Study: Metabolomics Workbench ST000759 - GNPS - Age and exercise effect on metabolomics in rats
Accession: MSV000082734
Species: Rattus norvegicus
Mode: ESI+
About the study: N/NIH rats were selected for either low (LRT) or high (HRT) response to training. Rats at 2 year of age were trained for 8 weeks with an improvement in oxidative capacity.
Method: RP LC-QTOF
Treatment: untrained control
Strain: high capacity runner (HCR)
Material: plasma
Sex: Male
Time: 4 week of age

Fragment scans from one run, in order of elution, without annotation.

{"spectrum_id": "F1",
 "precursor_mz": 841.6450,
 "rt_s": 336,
 "peak_list": [[754.5373, 100], [184.0723, 10], [783.5656, 7], [581.5411, 6]]}

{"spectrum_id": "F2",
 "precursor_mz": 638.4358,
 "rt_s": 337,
 "peak_list": [[638.4326, 100], [621.3068, 47], [88.1127, 21], [509.1819, 10], [565.2476, 7], [453.1230, 3], [335.1761, 2]]}

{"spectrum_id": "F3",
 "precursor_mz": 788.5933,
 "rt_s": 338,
 "peak_list": [[730.5358, 100], [788.5873, 42], [184.0721, 16]]}

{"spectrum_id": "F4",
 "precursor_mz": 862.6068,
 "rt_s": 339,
 "peak_list": [[804.5512, 100], [862.5993, 40], [184.0728, 10]]}

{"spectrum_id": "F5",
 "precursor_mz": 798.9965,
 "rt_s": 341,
 "peak_list": [[391.2865, 100], [184.0722, 35], [149.0242, 31], [613.5151, 18], [782.5388, 16], [615.5137, 14], [167.0332, 13], [496.3368, 8], [779.5095, 5]]}

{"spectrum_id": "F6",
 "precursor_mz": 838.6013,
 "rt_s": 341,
 "peak_list": [[780.5532, 100], [838.6048, 29], [184.0729, 12]]}

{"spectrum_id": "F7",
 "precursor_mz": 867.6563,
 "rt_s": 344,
 "peak_list": [[780.5519, 100], [184.0730, 11], [809.5825, 9]]}

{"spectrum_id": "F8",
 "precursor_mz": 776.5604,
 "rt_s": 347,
 "peak_list": [[776.5657, 100], [184.0738, 15], [718.5386, 12], [703.5863, 3], [718.5811, 2], [591.3629, 2], [703.5661, 1], [593.4501, 1], [774.0715, 1]]}

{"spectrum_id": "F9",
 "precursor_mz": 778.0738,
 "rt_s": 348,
 "peak_list": [[725.5609, 100], [703.5763, 94], [184.0727, 81], [669.4764, 39], [719.4820, 37], [758.5622, 36], [725.5386, 36], [757.5449, 36], [756.5546, 34], [726.5394, 21]]}

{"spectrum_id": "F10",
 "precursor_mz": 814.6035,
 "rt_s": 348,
 "peak_list": [[756.5534, 100], [184.0730, 13], [755.4611, 10], [631.4700, 9]]}

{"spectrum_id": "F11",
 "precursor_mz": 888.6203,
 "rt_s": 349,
 "peak_list": [[830.5689, 100], [628.5373, 44], [184.0726, 9], [627.5355, 7]]}

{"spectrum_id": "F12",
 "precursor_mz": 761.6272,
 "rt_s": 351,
 "peak_list": [[703.5743, 100], [184.0731, 29]]}

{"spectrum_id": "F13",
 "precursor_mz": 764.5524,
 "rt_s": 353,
 "peak_list": [[764.5574, 100], [184.0731, 18], [706.5380, 14], [623.5091, 10], [579.5346, 3]]}

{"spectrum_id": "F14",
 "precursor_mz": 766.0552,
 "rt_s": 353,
 "peak_list": [[725.5562, 100], [184.0737, 60], [703.5727, 54], [766.0507, 38], [707.4596, 36], [707.5427, 28], [583.4730, 25], [666.4827, 23], [726.5505, 18], [542.4933, 16]]}

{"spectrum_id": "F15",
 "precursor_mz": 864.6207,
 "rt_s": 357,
 "peak_list": [[806.5706, 100], [864.6125, 41], [184.0727, 10]]}

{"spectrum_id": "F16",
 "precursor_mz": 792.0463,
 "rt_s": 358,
 "peak_list": [[792.0423, 100], [779.5401, 45], [370.3548, 34], [778.5378, 34], [184.0711, 32], [369.3497, 31], [608.4662, 28], [754.5423, 22], [782.5804, 19], [405.3948, 19]]}

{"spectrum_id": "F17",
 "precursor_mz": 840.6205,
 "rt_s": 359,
 "peak_list": [[782.5688, 100], [184.0728, 20], [781.4759, 8], [657.4854, 7]]}

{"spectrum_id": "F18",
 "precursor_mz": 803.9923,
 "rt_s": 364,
 "peak_list": [[783.5721, 100], [782.5676, 84], [784.5740, 57], [184.0735, 50], [745.4946, 6], [794.5536, 5], [185.0752, 5], [186.0768, 4]]}

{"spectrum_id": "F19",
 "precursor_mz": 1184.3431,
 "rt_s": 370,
 "peak_list": [[804.5477, 100], [1184.3303, 80], [782.5665, 67], [828.5497, 12], [780.5500, 11], [806.5662, 9], [758.5717, 8], [745.4805, 6], [184.0732, 6], [621.4850, 5]]}

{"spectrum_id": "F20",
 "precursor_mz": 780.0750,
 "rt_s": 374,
 "peak_list": [[759.5706, 100], [758.5654, 70], [760.5707, 52], [184.0728, 38], [721.4780, 9], [597.4853, 7], [185.0765, 4]]}

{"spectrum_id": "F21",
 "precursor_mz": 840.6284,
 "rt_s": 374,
 "peak_list": [[782.5690, 100], [840.6174, 34], [184.0731, 10]]}

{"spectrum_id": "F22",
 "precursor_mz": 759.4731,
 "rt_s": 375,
 "peak_list": [[184.0728, 100], [185.0751, 37], [757.1498, 16], [125.0000, 10], [184.9619, 5], [86.0979, 4]]}

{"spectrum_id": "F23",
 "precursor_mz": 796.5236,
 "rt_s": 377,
 "peak_list": [[184.0721, 100], [737.4486, 98], [580.5344, 31], [579.5355, 14], [162.9555, 8], [779.5535, 7], [782.5551, 6]]}

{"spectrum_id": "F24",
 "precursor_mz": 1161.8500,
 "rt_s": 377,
 "peak_list": [[758.5662, 100], [1161.8452, 64], [782.5651, 61], [759.5669, 43], [806.5669, 40], [783.5668, 33], [780.5558, 31], [781.5521, 25], [184.0725, 17], [807.5739, 15]]}

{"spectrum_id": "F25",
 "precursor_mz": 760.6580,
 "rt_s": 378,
 "peak_list": [[184.0729, 100], [185.0758, 56], [186.0775, 30], [758.1466, 10], [124.9999, 6]]}

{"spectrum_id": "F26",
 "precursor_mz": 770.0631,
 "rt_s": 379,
 "peak_list": [[758.5663, 100], [759.5731, 84], [580.5368, 40], [184.0723, 32], [770.0574, 28], [721.4758, 14], [597.4835, 13], [722.4842, 10], [598.4936, 7], [579.5359, 5]]}

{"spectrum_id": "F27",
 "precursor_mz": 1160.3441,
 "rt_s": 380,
 "peak_list": [[1160.3293, 100], [780.5491, 59], [758.5681, 37], [782.5659, 29], [804.5498, 27], [781.5536, 14], [184.0733, 6], [309.2732, 6], [759.5844, 6], [597.4904, 5]]}

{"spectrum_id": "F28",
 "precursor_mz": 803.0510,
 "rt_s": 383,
 "peak_list": [[803.0504, 100], [784.5872, 27], [184.0729, 9], [782.5848, 7], [782.5605, 6], [478.3307, 5], [601.5143, 5], [504.3480, 3], [479.3230, 3], [526.3265, 3]]}

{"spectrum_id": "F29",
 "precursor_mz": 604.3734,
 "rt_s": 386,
 "peak_list": [[427.2518, 100], [569.3375, 17], [587.3513, 16], [604.3780, 8], [179.0012, 4]]}

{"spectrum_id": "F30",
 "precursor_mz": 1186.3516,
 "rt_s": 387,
 "peak_list": [[1186.3505, 100], [806.5703, 19], [784.5839, 17], [758.5697, 14], [780.5482, 14], [808.5748, 14], [834.6067, 8], [807.5645, 7], [830.5509, 6], [830.5831, 6]]}

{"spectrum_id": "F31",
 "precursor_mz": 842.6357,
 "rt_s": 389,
 "peak_list": [[784.5847, 100], [842.6315, 17], [184.0731, 10], [783.4941, 5], [659.5015, 4]]}

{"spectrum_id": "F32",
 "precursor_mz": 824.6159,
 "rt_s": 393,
 "peak_list": [[824.6078, 100], [766.5734, 28], [184.0730, 14], [185.0759, 2]]}

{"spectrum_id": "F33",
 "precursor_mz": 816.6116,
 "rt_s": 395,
 "peak_list": [[758.5674, 100], [184.0728, 64], [757.5110, 8], [756.5463, 7]]}

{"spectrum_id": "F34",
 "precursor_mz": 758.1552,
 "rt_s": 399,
 "peak_list": [[184.0731, 100]]}

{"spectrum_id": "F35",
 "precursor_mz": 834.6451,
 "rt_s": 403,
 "peak_list": [[184.0725, 100], [831.9376, 21], [125.0001, 10], [524.3709, 6], [184.9613, 5], [86.0980, 4], [185.1676, 4]]}

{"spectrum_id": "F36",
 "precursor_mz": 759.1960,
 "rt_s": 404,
 "peak_list": [[184.0729, 100], [185.0758, 12]]}

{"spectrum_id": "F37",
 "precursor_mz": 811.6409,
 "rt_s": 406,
 "peak_list": [[184.0729, 100], [185.0755, 40], [809.0155, 16], [125.0002, 9]]}

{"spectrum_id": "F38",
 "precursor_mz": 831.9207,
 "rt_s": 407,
 "peak_list": [[811.6022, 100], [810.5968, 80], [184.0729, 44], [812.6077, 38]]}

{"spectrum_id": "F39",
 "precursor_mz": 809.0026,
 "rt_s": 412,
 "peak_list": [[625.5165, 100], [749.5090, 98], [184.0734, 69], [788.6031, 41], [787.6038, 38], [789.6102, 32], [603.5375, 26], [786.6018, 24], [146.9801, 8], [790.6111, 6]]}

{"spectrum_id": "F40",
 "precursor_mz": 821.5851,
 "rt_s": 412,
 "peak_list": [[810.5977, 100], [184.0724, 52], [773.5087, 10], [649.5141, 10], [786.5953, 8], [788.6091, 6], [808.5748, 6], [787.6185, 5], [811.6005, 5], [809.5789, 5]]}

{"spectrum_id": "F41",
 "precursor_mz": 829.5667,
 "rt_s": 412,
 "peak_list": [[829.5727, 100], [506.3632, 10], [526.3246, 10], [184.0724, 9], [687.4374, 6], [810.6164, 4], [789.4677, 3], [824.5392, 3], [811.6793, 3], [688.2670, 2]]}

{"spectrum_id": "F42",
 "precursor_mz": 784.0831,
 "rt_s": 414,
 "peak_list": [[184.0725, 100], [185.0769, 9]]}

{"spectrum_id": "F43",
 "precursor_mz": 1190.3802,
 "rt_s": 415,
 "peak_list": [[808.5823, 100], [786.6002, 73], [1190.3792, 62], [787.6060, 10], [184.0728, 6], [749.5103, 6], [809.5874, 5], [810.5968, 5], [836.6167, 4]]}

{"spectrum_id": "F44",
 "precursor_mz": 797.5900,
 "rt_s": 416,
 "peak_list": [[786.5998, 100], [184.0728, 64], [749.5051, 14], [628.5366, 13], [625.5140, 10], [787.5964, 4]]}

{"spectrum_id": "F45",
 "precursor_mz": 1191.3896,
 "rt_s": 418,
 "peak_list": [[786.5980, 100], [1191.3820, 83], [810.5976, 49], [808.5828, 46], [809.5828, 40], [787.6033, 38], [184.0723, 9], [788.5995, 8], [749.5060, 4]]}

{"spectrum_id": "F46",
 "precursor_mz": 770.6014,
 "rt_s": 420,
 "peak_list": [[629.5403, 100], [184.0729, 18], [628.5361, 11], [627.5297, 8], [342.3088, 4]]}

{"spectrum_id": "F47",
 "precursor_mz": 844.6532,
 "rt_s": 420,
 "peak_list": [[786.5991, 100], [844.6516, 23], [184.0734, 11]]}

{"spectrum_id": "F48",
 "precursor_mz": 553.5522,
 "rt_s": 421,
 "peak_list": [[535.5277, 100], [265.2724, 44], [264.2690, 40], [517.5174, 12], [283.2823, 6], [282.2785, 6]]}

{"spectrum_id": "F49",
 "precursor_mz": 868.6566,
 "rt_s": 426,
 "peak_list": [[810.5975, 100], [868.6486, 35], [184.0724, 11]]}

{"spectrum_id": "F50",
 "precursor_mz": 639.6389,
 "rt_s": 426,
 "peak_list": [[639.6407, 100], [88.1132, 49], [534.5245, 21], [552.5344, 8], [264.2678, 7], [516.5237, 2]]}

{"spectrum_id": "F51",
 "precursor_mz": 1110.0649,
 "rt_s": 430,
 "peak_list": [[812.6080, 100], [558.5366, 66], [834.5924, 53], [1110.0713, 53], [836.5894, 42], [786.5945, 41], [762.6020, 38], [558.5558, 36], [309.2820, 27], [834.5531, 15]]}

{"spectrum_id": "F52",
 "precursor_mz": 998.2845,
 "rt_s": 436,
 "peak_list": [[998.2832, 100], [371.1008, 22], [355.0695, 18], [445.1239, 17], [963.2461, 16], [429.0838, 12], [503.1042, 9], [281.0498, 9], [341.0201, 7], [579.5333, 6]]}

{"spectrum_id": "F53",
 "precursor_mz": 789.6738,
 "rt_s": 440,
 "peak_list": [[184.0728, 100], [185.0753, 42], [787.1005, 15], [124.9999, 9]]}

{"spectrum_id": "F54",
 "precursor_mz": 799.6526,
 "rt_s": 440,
 "peak_list": [[799.6511, 100], [788.6138, 38], [184.0730, 25], [751.5255, 5], [627.5328, 4], [789.6171, 2], [185.0767, 2], [658.5757, 2]]}

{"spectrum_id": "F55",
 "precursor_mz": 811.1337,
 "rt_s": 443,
 "peak_list": [[184.0733, 100], [751.5233, 51], [627.5300, 44], [788.6141, 26], [752.5266, 16], [605.5541, 13], [146.9818, 8], [628.5363, 8], [789.6217, 8], [606.5534, 5]]}

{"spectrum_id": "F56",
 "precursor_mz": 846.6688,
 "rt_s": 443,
 "peak_list": [[788.6141, 100], [846.6674, 22], [184.0732, 10]]}

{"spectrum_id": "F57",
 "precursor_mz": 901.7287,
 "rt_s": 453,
 "peak_list": [[814.6295, 100], [901.7249, 19], [184.0737, 9]]}

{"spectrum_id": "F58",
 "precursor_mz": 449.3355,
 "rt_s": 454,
 "peak_list": [[449.3374, 100], [59.0626, 56], [419.3143, 23], [410.3036, 4], [350.3433, 3]]}

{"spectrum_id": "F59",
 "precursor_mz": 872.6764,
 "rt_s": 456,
 "peak_list": [[814.6304, 100], [184.0724, 11], [309.2793, 7]]}

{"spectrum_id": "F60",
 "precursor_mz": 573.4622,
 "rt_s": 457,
 "peak_list": [[573.4661, 100], [538.4861, 87], [59.0634, 36], [299.2544, 18], [314.2707, 10], [313.2707, 8], [556.4207, 8], [384.3114, 6], [355.2813, 4], [300.2602, 4]]}
